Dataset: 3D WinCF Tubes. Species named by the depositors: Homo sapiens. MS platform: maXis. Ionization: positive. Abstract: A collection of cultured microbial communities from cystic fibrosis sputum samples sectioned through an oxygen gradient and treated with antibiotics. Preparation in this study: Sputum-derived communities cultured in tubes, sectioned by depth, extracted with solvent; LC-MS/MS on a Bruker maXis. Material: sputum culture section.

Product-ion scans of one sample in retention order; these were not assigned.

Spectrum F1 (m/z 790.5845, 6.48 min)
strong (>30%): 184.073 605.549
medium (5-30%): 86.095 116.080 117.090 118.094 125.129 145.141 159.136 162.048 175.131 207.996 233.170 273.204 291.222 341.306 347.248 349.255 352.291 362.783 365.936 367.280 429.155 451.207 461.287 473.193 520.207 546.032 581.454 606.555 618.691 677.671 691.333 728.962 787.648 790.585

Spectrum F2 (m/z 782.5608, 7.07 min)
strong (>30%): 184.073
medium (5-30%): 74.016 104.104 155.013 184.102 185.076 186.075 189.073 206.891 226.090 250.918 256.815 262.939 299.206 305.139 373.163 387.287 427.164 445.189 473.899 478.875 501.357 520.502 575.512 579.534 601.220 613.250 632.634 652.603 660.616 668.960 724.573 725.563 778.487 780.537 782.572

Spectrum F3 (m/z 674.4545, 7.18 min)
strong (>30%): 242.283
medium (5-30%): 78.069 87.048 115.039 119.082 133.088 135.008 143.089 186.078 203.128 233.023 236.902 243.286 244.277 247.206 256.958 266.243 272.081 287.009 302.108 341.302 364.204 388.939 433.181 434.181 436.178 455.206 456.106 459.172 481.244 484.914 506.314 507.097 519.138 530.770 566.174

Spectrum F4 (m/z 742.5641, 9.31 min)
strong (>30%): 184.073 603.533 605.548
medium (5-30%): 109.100 111.114 123.115 164.007 185.078 263.237 308.300 339.291 537.527 538.515 556.497 578.525 598.547 601.519 602.513 604.537 683.494 742.555
weak (<5%): 73.056 86.091 95.089 107.086 117.091 126.054 135.117 186.089 264.272 369.359 441.229 680.488 681.498 684.492 685.453

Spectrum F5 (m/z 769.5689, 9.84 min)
strong (>30%): 184.073 627.533
medium (5-30%): 87.038 117.088 127.152 150.102 164.008 175.132 185.072 191.123 206.139 215.164 241.144 287.239 306.286 465.344 468.385 493.413 605.557 628.539 629.546 631.567 631.625 632.556 651.832 712.501 721.471 753.691 756.526 758.570 759.554 760.584 766.552 766.566 767.552 767.613

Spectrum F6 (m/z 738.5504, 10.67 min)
strong (>30%): 184.072 738.549
medium (5-30%): 86.096 87.037 109.070 115.075 120.969 127.110 164.005 167.982 185.076 203.128 265.243 283.258 292.308 322.306 323.185 341.344 361.260 417.212 466.366 483.398 537.299 556.496 619.535 620.525 622.457 622.571 627.551 653.606 681.477 735.451
weak (<5%): 158.017 191.079 487.445 706.518

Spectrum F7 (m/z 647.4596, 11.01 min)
strong (>30%): 264.268 265.274 441.288 647.453
medium (5-30%): 82.945 98.984 111.127 117.960 123.114 133.098 136.107 148.117 163.031 177.110 191.112 198.229 216.917 221.139 252.271 282.278 283.284 291.113 292.114 342.325 347.180 371.227 378.288 494.284 495.403 507.362 571.324 592.397 628.601 643.512 644.717 645.534

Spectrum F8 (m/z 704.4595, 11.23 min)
strong (>30%): 704.459
medium (5-30%): 119.084 120.089 124.998 134.065 159.073 171.023 176.062 177.110 184.075 189.929 200.122 203.128 224.069 227.115 236.992 239.191 267.309 291.225 300.315 327.178 335.213 445.199 446.311 487.313 569.387 571.500 607.437 615.572 647.370 658.580 661.455 664.455 701.570 702.622 702.703

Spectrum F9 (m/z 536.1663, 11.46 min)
strong (>30%): 147.065 149.045 264.265 282.279 299.061 300.067
medium (5-30%): 101.076 164.115 167.051 207.034 221.090 223.063 225.044 252.265 256.267 262.249 281.052 281.294 282.052 282.323 283.046 283.206 283.279 284.115 286.317 299.305 301.060 326.974 344.978 345.974 346.970 359.029 415.042 416.039 417.035 503.114

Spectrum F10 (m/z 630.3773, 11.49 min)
strong (>30%): 185.891 380.751 630.375
medium (5-30%): 81.065 87.042 93.071 109.101 117.091 133.084 148.940 183.174 189.073 199.170 226.956 239.234 242.290 265.194 289.893 313.270 319.212 337.812 339.979 348.301 354.292 374.224 495.004 497.260 498.793 515.359 552.336 554.342 615.354 616.622 626.664 628.576 628.645

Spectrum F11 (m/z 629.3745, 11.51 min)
strong (>30%): 629.373
medium (5-30%): 87.978 109.101 151.059 176.064 184.895 201.218 216.130 227.948 232.975 239.954 255.171 265.194 282.264 288.950 301.156 305.285 310.251 313.278 322.324 328.074 370.335 371.234 384.143 407.203 464.341 496.272 497.271 503.327 510.133 532.251 547.362 552.336 588.533 602.010 613.606

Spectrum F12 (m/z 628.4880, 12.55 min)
strong (>30%): 560.499 561.504
medium (5-30%): 101.098 124.089 133.086 147.020 176.067 201.085 252.267 263.239 264.268 268.298 311.320 313.271 340.103 358.337 367.140 392.157 407.331 412.099 419.309 426.241 478.941 558.417 558.619 559.276 561.592 562.095 562.519 563.497 570.925 585.557 590.400 591.507 601.523 626.659

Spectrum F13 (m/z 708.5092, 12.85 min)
strong (>30%): 495.269 496.268 551.327 607.389 608.393 663.455 664.453
medium (5-30%): 111.116 122.997 133.006 173.130 184.063 184.082 219.088 325.314 340.359 404.395 411.102 420.371 439.197 439.241 440.216 441.222 443.320 495.348 516.112 518.852 552.327 553.337 570.757 573.534 585.035 590.592 599.748 609.399 667.618

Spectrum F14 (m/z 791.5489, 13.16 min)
strong (>30%): 184.073 605.549
medium (5-30%): 123.112 124.087 127.089 146.982 185.076 186.079 252.985 265.250 342.151 603.530 604.549 606.552 649.517 653.550 660.609 788.607 789.624
weak (<5%): 97.100 117.091 130.100 135.117 164.008 287.174 351.260 410.772 422.277 454.363 462.945 607.561
